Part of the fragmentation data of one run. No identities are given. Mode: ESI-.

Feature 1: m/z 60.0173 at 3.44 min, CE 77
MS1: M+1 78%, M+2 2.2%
60.017 100

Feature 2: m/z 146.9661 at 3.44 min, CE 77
61.988 100
45.994 6
71.050 3
95.473 3
51.360 2

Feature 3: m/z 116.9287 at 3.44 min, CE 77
116.929 100
99.926 33
73.030 5
55.896 4

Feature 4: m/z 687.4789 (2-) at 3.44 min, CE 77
253.217 100
255.234 52
254.221 48
281.248 29
152.996 16
157.569 9
552.814 8
474.217 8

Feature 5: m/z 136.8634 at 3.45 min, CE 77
136.863 100
99.926 7

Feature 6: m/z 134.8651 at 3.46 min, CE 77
134.866 100
99.926 6
92.026 2
67.997 2

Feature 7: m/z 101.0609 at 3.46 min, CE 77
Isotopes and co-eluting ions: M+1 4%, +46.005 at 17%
101.061 100
99.369 12

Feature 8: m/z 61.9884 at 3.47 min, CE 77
61.988 100
45.994 6

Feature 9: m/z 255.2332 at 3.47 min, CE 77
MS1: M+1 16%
255.233 100
70.975 1

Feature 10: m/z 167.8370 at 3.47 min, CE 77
132.868 100
167.837 5
56.303 4
46.441 4
68.338 4

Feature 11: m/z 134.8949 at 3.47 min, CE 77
134.895 100
99.926 18
53.996 4

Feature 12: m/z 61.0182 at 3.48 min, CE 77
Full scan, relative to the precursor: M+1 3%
61.018 100

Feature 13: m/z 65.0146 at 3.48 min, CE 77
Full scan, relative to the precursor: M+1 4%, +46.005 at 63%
65.015 100
40.630 3

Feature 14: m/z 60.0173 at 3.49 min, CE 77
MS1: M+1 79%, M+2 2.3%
60.017 100

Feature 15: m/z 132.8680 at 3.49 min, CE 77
132.868 100
64.967 2
94.152 2
80.180 2
67.691 2
82.420 2
109.524 2

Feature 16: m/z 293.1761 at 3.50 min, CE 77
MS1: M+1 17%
221.155 100
236.106 57
220.147 57
192.116 8
71.014 6
96.960 4
193.161 4
236.075 3
218.096 3
274.882 3

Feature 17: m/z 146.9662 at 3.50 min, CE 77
61.988 100
45.994 4
61.796 3
47.281 3

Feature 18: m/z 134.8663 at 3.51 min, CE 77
134.866 100
99.926 6
92.026 2

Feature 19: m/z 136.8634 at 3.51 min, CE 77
136.863 100
99.926 6

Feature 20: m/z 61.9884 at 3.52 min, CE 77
61.988 100
45.994 7

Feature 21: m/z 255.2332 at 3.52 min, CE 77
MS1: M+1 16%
255.233 100
161.025 1

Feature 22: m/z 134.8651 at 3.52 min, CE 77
134.866 100
99.926 8
52.033 2

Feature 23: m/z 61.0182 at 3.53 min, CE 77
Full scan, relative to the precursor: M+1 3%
61.018 100

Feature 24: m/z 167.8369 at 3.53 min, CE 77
132.868 100
167.838 15
95.737 5
48.730 4
115.594 4
42.237 4

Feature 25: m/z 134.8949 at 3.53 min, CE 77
134.895 100
99.926 14
92.026 5
70.973 4
88.899 4

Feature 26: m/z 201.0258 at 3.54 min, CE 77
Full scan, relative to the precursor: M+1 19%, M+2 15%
59.014 100
99.411 15
71.095 14
63.253 13
128.867 13

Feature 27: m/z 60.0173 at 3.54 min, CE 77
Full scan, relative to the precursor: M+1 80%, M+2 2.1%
60.017 100

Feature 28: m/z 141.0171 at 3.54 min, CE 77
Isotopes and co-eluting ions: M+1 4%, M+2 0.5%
59.014 100

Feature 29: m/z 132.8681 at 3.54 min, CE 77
132.868 100
65.015 5
115.016 2
90.976 2

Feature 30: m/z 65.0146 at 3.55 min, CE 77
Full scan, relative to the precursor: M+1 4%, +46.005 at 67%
65.015 100

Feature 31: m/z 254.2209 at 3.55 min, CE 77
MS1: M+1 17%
254.220 100
61.889 13
54.252 12
96.774 12
128.583 11
207.277 11
59.263 10
107.401 10
228.072 10
60.883 10

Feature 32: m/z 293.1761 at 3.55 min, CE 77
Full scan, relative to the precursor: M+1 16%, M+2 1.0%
221.155 100
236.106 53
220.147 52
192.116 7
274.882 4
293.179 4
71.014 4
220.174 3
193.162 3
204.996 2

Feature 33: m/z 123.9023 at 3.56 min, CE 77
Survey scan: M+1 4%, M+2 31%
123.902 100
67.528 9
45.184 8
63.525 8
51.896 8

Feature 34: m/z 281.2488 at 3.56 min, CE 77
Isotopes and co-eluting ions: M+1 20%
281.249 100
249.257 1

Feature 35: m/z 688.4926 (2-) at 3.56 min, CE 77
253.217 100
255.233 40
281.248 5
452.279 3
688.495 3
196.037 2

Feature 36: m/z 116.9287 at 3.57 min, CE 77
116.929 100
99.926 34
106.649 4
96.571 4
99.466 4

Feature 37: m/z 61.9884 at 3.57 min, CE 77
61.988 100
45.994 6

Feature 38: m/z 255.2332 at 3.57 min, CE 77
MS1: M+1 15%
255.233 100
59.920 1

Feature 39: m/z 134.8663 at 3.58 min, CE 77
134.866 100
99.926 5

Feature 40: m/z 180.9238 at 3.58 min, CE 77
83.025 100
172.205 24
51.026 22
93.004 22

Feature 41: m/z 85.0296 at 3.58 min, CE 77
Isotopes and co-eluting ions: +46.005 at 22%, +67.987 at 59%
85.030 100
47.496 51

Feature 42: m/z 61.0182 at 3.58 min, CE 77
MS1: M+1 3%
61.018 100

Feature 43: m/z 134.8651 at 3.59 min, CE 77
134.866 100
99.926 5
65.252 2
117.608 2
40.475 1

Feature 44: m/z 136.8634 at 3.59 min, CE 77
136.863 100
136.892 35
137.105 29

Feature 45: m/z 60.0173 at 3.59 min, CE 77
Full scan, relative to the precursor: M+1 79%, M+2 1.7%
60.017 100
59.014 1

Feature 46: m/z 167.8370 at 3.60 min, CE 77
132.868 100
167.838 9
59.450 7
62.116 6
60.016 6
69.233 5

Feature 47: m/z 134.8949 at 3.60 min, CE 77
134.895 100
99.926 12
126.697 4
121.669 3
56.745 3

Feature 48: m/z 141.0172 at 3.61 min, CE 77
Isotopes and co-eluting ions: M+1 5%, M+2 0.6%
59.014 100

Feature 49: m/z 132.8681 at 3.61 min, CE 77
132.868 100
42.231 2

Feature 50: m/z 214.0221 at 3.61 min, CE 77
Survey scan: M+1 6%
170.104 100
116.955 98
58.950 94
116.091 91
197.909 89

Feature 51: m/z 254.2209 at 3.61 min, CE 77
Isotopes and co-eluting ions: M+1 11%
254.222 100
225.924 13
74.730 13
60.659 13
211.297 13
77.995 12

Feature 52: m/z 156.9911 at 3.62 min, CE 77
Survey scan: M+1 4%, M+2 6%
59.014 100
54.965 15
154.871 13

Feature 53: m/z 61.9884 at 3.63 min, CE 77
61.988 100
45.994 6

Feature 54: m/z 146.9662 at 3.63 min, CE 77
61.988 100
71.050 11
47.952 6
102.971 6
44.998 6
48.963 5

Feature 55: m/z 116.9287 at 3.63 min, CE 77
116.929 100
99.926 34
59.014 6

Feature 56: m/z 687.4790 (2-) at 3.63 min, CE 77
253.218 100
254.221 49
255.233 40
281.249 28
152.997 14
254.189 10
886.346 9
1173.915 9
491.003 9

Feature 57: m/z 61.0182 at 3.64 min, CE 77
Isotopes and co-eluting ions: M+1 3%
61.018 100

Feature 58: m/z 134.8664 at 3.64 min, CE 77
134.866 100
99.926 9

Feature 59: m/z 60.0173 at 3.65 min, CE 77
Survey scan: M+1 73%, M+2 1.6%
60.017 100

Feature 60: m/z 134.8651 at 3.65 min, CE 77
134.866 100
99.926 6
92.026 2
124.927 2

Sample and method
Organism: Escherichia coli
Instrument: Thermo Orbitrap Exploris 240
Dose: 4x MIC
Strain: clinical isolate
Time: 0 h
Material: bacterial cell pellet
Dataset: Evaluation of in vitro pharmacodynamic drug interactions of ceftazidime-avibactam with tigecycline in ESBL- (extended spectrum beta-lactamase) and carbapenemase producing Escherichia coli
